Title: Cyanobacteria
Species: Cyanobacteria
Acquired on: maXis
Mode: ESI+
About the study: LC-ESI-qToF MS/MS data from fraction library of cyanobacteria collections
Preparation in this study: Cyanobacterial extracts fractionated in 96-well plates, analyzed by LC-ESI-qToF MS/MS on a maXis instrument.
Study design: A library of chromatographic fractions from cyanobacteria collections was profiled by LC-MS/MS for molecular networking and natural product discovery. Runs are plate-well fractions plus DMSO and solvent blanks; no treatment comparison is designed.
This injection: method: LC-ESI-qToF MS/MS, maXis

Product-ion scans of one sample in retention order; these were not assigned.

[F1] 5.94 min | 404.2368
142.086; 9
178.085; 4
179.147; 4
319.093; 4
322.235; 16
323.242; 5
344.219; 49
345.227; 21
346.258; 4
346.315; 4
349.169; 5
367.883; 4
397.222; 4
404.240; 100

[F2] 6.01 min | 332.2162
164.069; 40
165.072; 14
165.128; 7
207.100; 26
209.029; 8
213.103; 10
232.935; 7
242.209; 9
247.093; 7
247.132; 11
273.062; 7
297.135; 9
320.064; 11
332.220; 100

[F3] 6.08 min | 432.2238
109.096; 7
142.085; 6
147.092; 8
226.951; 7
277.221; 7
278.970; 7
301.028; 7
339.236; 7
341.233; 8
359.121; 7
372.447; 8
391.869; 7
392.215; 8
432.229; 100

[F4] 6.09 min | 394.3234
149.019; 9
187.074; 9
199.014; 10
212.087; 11
241.874; 9
283.201; 10
295.189; 11
317.209; 59
318.214; 11
335.062; 21
351.195; 9
386.677; 9
392.317; 20
394.329; 100

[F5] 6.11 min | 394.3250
197.160; 3
243.182; 3
295.185; 4
297.245; 4
317.210; 32
318.211; 5
326.053; 3
333.172; 4
345.420; 3
346.912; 3
351.189; 3
352.163; 3
392.316; 7
394.331; 100

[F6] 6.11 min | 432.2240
119.082; 5
147.082; 6
195.055; 5
207.140; 5
226.952; 11
241.092; 5
274.864; 7
317.209; 5
365.136; 5
412.892; 5
413.224; 7
427.670; 5
429.108; 5
432.228; 100

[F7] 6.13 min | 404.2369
233.121; 10
266.076; 9
276.127; 9
279.903; 10
310.046; 9
317.982; 9
332.987; 9
339.197; 9
343.234; 12
344.220; 11
364.038; 9
401.289; 12
402.189; 10
404.242; 100

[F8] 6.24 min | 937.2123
167.089; 10
175.840; 9
203.033; 8
222.119; 14
223.105; 9
301.077; 12
390.263; 100
391.263; 32
430.916; 9
500.332; 11
530.972; 10
534.311; 9
573.356; 12
732.206; 11

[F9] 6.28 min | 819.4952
228.054; 13
246.067; 9
274.095; 9
284.081; 37
302.091; 31
390.262; 100
391.154; 20
409.166; 48
437.190; 9
452.232; 62
453.234; 15
458.249; 24
470.245; 9
819.506; 56

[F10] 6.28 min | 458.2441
166.084; 10
169.055; 3
170.037; 3
188.080; 3
204.080; 4
222.110; 7
226.112; 3
232.073; 3
340.227; 5
390.262; 100
390.409; 4
391.265; 24
392.262; 7
399.212; 4

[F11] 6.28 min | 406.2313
128.054; 7
142.086; 19
269.085; 8
330.206; 7
332.188; 8
360.184; 7
378.251; 10
385.219; 7
387.253; 78
387.755; 48
388.257; 12
389.755; 7
396.262; 10
406.236; 100

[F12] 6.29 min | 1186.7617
302.089; 8
302.128; 7
390.262; 29
391.155; 21
391.264; 5
409.164; 81
410.168; 18
437.195; 8
452.233; 100
453.236; 19
470.244; 15
819.504; 97
820.506; 54
821.505; 13

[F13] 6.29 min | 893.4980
166.083; 5
326.074; 3
390.262; 100
391.265; 27
392.267; 5
406.188; 5
521.218; 3
522.302; 4
523.305; 3
526.236; 6
527.230; 4
528.240; 3
757.534; 20
758.530; 6

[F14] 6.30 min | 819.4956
210.045; 8
256.088; 11
284.080; 27
302.091; 21
390.262; 100
409.163; 48
410.169; 9
437.197; 21
452.232; 66
453.231; 16
455.206; 8
458.250; 45
757.532; 9
819.504; 97

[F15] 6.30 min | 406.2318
184.035; 9
281.147; 8
287.177; 8
303.173; 11
323.696; 7
350.281; 11
352.869; 7
360.203; 8
378.213; 8
378.247; 13
387.253; 83
387.753; 55
388.256; 9
406.235; 100

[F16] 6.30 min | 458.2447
164.071; 3
166.086; 14
275.111; 3
340.223; 4
359.676; 3
387.252; 3
390.261; 100
391.265; 36
392.263; 8
399.741; 3
412.241; 4
428.704; 3
440.248; 5
456.217; 3

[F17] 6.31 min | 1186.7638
302.089; 8
390.260; 30
391.156; 13
392.154; 8
409.165; 83
410.166; 21
437.196; 11
452.233; 100
453.236; 34
458.251; 7
470.242; 17
819.504; 91
820.505; 44
821.506; 12

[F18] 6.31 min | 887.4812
222.114; 17
260.021; 29
278.032; 26
306.063; 12
324.072; 51
325.075; 13
390.261; 100
406.183; 28
505.181; 17
520.220; 48
521.222; 19
522.301; 40
523.194; 14
524.203; 14

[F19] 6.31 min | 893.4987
166.082; 5
222.107; 6
261.021; 3
390.263; 100
391.266; 27
392.270; 7
406.184; 8
407.182; 4
522.303; 16
523.308; 5
526.236; 6
757.533; 8
758.538; 9
759.538; 4

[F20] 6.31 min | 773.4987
236.157; 2
330.177; 2
344.217; 4
387.253; 3
390.264; 6
391.260; 3
403.238; 3
404.242; 8
405.299; 4
406.235; 100
407.240; 26
408.237; 14
759.514; 3
771.484; 6

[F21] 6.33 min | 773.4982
146.993; 4
221.126; 5
222.113; 4
262.103; 4
344.214; 8
390.262; 25
391.267; 5
404.241; 9
406.235; 100
407.240; 27
408.234; 9
508.803; 4
584.815; 5
771.479; 23

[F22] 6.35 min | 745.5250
222.109; 7
267.089; 4
277.928; 3
376.243; 9
377.242; 4
378.261; 33
379.265; 15
380.266; 4
380.880; 4
390.262; 100
391.265; 27
392.266; 6
462.802; 4
562.932; 4

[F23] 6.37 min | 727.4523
158.968; 6
250.156; 6
328.927; 7
359.151; 6
359.221; 7
362.277; 6
362.925; 7
388.250; 11
390.262; 42
391.268; 18
427.719; 6
507.273; 7
662.777; 6
727.458; 100

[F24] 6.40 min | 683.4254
142.088; 7
186.093; 7
211.117; 7
243.139; 6
249.948; 6
295.077; 7
335.045; 7
388.247; 17
389.244; 12
390.259; 38
391.272; 7
484.082; 7
534.227; 8
683.433; 100

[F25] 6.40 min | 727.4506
260.138; 8
306.202; 8
315.190; 9
347.208; 8
359.221; 10
361.229; 8
365.183; 9
388.245; 11
390.261; 59
391.264; 22
508.601; 8
515.004; 7
682.797; 7
727.458; 100

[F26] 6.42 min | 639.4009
215.095; 9
243.136; 7
288.931; 8
301.135; 8
343.753; 8
350.268; 12
384.711; 8
389.214; 9
390.266; 10
411.247; 7
431.064; 7
495.304; 8
553.295; 8
639.406; 100

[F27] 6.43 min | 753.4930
166.083; 4
222.110; 3
388.246; 38
389.249; 9
390.262; 100
390.319; 2
391.265; 13
392.272; 1

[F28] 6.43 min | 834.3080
135.052; 6
166.084; 10
272.053; 6
288.914; 5
388.244; 22
390.259; 100
391.266; 32
392.261; 8
404.230; 6
467.081; 6
469.193; 6
492.694; 6
529.573; 7
739.163; 6

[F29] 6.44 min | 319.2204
107.105; 7
121.105; 5
134.101; 6
162.134; 5
166.035; 5
174.036; 5
198.960; 5
252.130; 6
254.910; 5
277.092; 5
285.156; 6
303.231; 9
317.211; 17
319.225; 100

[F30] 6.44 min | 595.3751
158.967; 83
180.066; 66
213.123; 64
214.121; 80
257.081; 70
303.149; 76
326.898; 66
331.179; 66
390.255; 100
425.220; 71
476.544; 75
490.743; 75
509.285; 80
592.658; 64

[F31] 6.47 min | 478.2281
78.948; 3
134.096; 3
178.084; 3
250.178; 7
252.915; 4
278.060; 4
340.164; 4
357.892; 4
416.340; 4
420.284; 5
436.219; 4
455.224; 4
475.341; 3
478.233; 100

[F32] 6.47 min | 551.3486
199.092; 12
212.113; 8
219.133; 9
236.922; 8
302.089; 8
363.103; 9
426.222; 8
444.816; 10
454.235; 8
466.250; 8
471.171; 7
473.802; 7
549.332; 10
551.354; 100

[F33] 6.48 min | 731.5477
166.058; 10
166.083; 10
233.759; 11
285.107; 10
327.207; 11
350.271; 17
364.281; 18
369.304; 10
388.241; 14
389.246; 16
390.259; 100
391.264; 41
419.183; 20
535.760; 12

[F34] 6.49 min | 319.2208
97.067; 5
98.068; 5
107.087; 5
135.115; 8
175.144; 5
204.097; 6
207.082; 5
234.154; 5
244.114; 5
290.102; 5
299.197; 5
317.142; 7
317.207; 100
319.223; 100

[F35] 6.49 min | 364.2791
95.087; 12
142.087; 16
144.102; 11
202.989; 9
232.917; 10
250.174; 9
257.183; 10
262.175; 17
275.160; 9
292.225; 11
300.879; 13
350.268; 100
351.117; 9
362.241; 11

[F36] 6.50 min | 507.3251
155.061; 9
184.097; 8
215.094; 7
223.104; 7
239.019; 8
264.114; 7
287.164; 9
317.218; 8
338.082; 7
343.970; 9
383.112; 7
390.262; 9
421.213; 10
507.325; 100

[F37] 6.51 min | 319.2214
105.072; 2
107.087; 2
119.105; 2
155.069; 2
179.143; 3
190.935; 2
198.952; 2
219.177; 2
243.222; 2
262.158; 2
297.063; 3
309.177; 3
317.210; 49
319.224; 100

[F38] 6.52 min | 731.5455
222.110; 15
280.909; 9
333.175; 9
350.272; 12
362.278; 10
362.944; 9
364.282; 18
369.205; 9
388.243; 19
390.261; 100
391.264; 18
586.617; 8
646.917; 8
728.461; 14

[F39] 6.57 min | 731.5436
137.096; 7
341.204; 7
348.946; 7
350.271; 9
364.284; 23
365.289; 8
367.078; 8
388.242; 8
390.260; 100
391.263; 37
394.266; 7
397.198; 7
419.898; 8
697.370; 9

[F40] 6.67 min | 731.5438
167.088; 9
208.255; 8
364.283; 11
365.279; 12
366.293; 8
388.245; 8
390.260; 100
391.267; 23
391.329; 10
581.728; 8
587.764; 8
613.700; 8
648.228; 8
676.704; 8

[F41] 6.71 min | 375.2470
127.082; 10
136.928; 7
137.044; 7
172.114; 7
250.953; 7
256.115; 7
278.954; 9
279.150; 11
298.925; 7
316.212; 7
334.881; 7
373.167; 7
373.284; 8
375.249; 100

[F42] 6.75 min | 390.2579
109.106; 1
166.085; 6
167.086; 2
187.112; 1
222.111; 2
278.907; 1
285.184; 1
286.180; 1
311.255; 2
344.220; 1
345.204; 1
369.285; 1
388.244; 5
390.262; 100

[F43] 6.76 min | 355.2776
144.102; 7
188.023; 7
220.937; 7
223.066; 6
246.086; 11
256.115; 6
276.844; 7
288.930; 9
302.137; 7
311.909; 8
321.294; 8
331.299; 7
353.296; 7
355.281; 100

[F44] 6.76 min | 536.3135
133.089; 11
176.071; 15
237.107; 16
278.143; 10
280.151; 24
281.158; 8
311.257; 12
367.154; 7
374.193; 8
390.271; 7
420.199; 100
421.204; 20
422.202; 8
536.316; 74

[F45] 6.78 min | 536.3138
176.069; 11
250.102; 6
278.098; 7
278.138; 9
280.152; 21
280.228; 6
311.259; 7
334.168; 6
364.159; 7
420.200; 100
421.203; 23
518.316; 6
534.303; 11
536.317; 63

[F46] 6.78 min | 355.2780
109.102; 6
180.039; 5
245.110; 6
245.859; 7
266.146; 12
266.335; 6
271.164; 5
277.185; 6
279.103; 6
283.158; 5
335.110; 7
339.240; 6
353.263; 10
355.281; 100

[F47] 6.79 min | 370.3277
95.091; 12
114.062; 7
142.085; 11
143.094; 8
184.043; 7
207.173; 12
226.192; 6
270.308; 10
271.164; 6
335.290; 17
350.269; 100
351.274; 35
352.273; 13
352.320; 7

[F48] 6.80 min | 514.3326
164.107; 51
210.113; 43
258.170; 39
280.152; 25
308.221; 29
336.218; 26
352.207; 48
380.206; 32
413.243; 24
480.328; 100
481.331; 47
496.328; 76
497.325; 63
514.338; 46

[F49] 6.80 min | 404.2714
122.106; 6
137.140; 6
180.068; 10
236.087; 6
237.130; 9
238.161; 6
310.912; 6
339.225; 6
344.216; 10
356.031; 9
358.247; 8
360.245; 8
366.224; 6
404.276; 100

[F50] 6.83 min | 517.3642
130.061; 11
168.057; 9
181.074; 9
211.103; 8
217.137; 9
226.111; 10
404.269; 13
406.285; 8
420.183; 8
435.227; 10
470.234; 9
486.677; 9
498.334; 10
517.370; 100

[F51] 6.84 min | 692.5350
234.164; 7
255.116; 8
291.206; 7
311.255; 16
325.937; 6
342.882; 8
344.224; 17
345.234; 8
404.277; 100
405.281; 27
406.284; 8
409.010; 7
547.246; 7
610.790; 8

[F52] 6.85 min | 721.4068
259.134; 9
280.127; 13
311.257; 14
404.279; 13
405.282; 8
456.984; 8
458.249; 9
484.791; 9
500.282; 8
514.769; 9
582.800; 9
586.390; 9
649.343; 12
721.413; 100

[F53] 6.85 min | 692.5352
180.099; 12
220.937; 12
226.951; 8
247.162; 6
311.258; 26
344.223; 13
362.234; 7
401.258; 6
404.277; 100
404.347; 10
405.280; 27
406.288; 18
559.306; 7
615.418; 7

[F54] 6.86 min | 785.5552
132.976; 8
180.096; 7
230.980; 9
344.208; 8
345.227; 10
363.214; 7
390.267; 11
391.272; 10
403.282; 11
404.278; 100
405.281; 42
621.144; 10
638.743; 8
642.914; 10

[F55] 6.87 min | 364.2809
116.071; 6
142.047; 11
142.085; 8
143.055; 7
151.109; 6
158.080; 6
158.131; 7
158.967; 9
207.177; 10
226.953; 6
322.236; 12
331.133; 6
350.267; 9
364.285; 100

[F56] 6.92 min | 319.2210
131.907; 7
177.124; 7
180.943; 8
191.174; 7
204.088; 6
239.108; 9
243.931; 7
273.182; 8
275.203; 8
288.890; 8
297.080; 5
303.253; 7
307.946; 7
319.224; 100

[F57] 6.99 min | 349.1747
142.087; 8
143.100; 8
148.083; 7
151.099; 7
164.117; 10
165.169; 9
231.216; 7
236.135; 8
259.169; 7
277.181; 7
277.254; 8
347.213; 8
347.248; 10
349.177; 100

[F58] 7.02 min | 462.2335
145.069; 6
158.075; 6
174.028; 5
177.086; 6
179.005; 6
250.174; 10
251.189; 6
270.322; 6
292.253; 6
394.238; 6
394.414; 6
428.267; 6
447.827; 6
462.239; 100

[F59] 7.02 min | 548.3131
177.159; 7
182.123; 7
194.080; 21
263.116; 8
281.102; 10
308.144; 23
324.138; 8
344.219; 14
362.228; 8
380.166; 16
458.286; 10
476.295; 29
511.252; 8
548.319; 100

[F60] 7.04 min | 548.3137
194.078; 6
263.127; 2
308.148; 7
309.153; 3
324.141; 4
344.220; 11
362.226; 2
380.169; 4
381.173; 3
458.287; 5
476.300; 3
477.302; 2
530.305; 3
548.319; 100
